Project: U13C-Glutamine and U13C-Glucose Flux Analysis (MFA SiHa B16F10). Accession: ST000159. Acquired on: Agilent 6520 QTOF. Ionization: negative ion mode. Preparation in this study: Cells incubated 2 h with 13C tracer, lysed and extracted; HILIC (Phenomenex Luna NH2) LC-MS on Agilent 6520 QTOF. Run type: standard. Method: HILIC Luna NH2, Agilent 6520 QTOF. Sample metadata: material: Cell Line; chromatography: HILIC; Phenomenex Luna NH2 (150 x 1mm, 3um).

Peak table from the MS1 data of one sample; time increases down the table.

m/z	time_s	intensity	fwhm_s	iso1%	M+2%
289.057	2054	1.1e3	11	-	-
208.933	2058	2.3e3	9	-	-
327.031	2060	9.4e2	20	-	-
268.155	2065	9.4e2	12	-	-
185.026	2068	1.5e3	20	-	-
335.065	2068	1.1e3	18	-	-
471.300	2069	1.4e3	10	-	-
210.933	2069	9.8e2	9	-	-
335.060	2073	1.0e3	10	-	-
261.057	2076	1.4e3	54	-	-
239.062	2080	9.5e2	14	-	-
137.001	2080	9.4e2	19	-	-
325.030	2085	2.1e3	26	-	-
180.033	2088	2.0e3	26	-	-
261.055	2091	1.5e3	7	-	-
207.067	2094	1.8e3	8	-	-
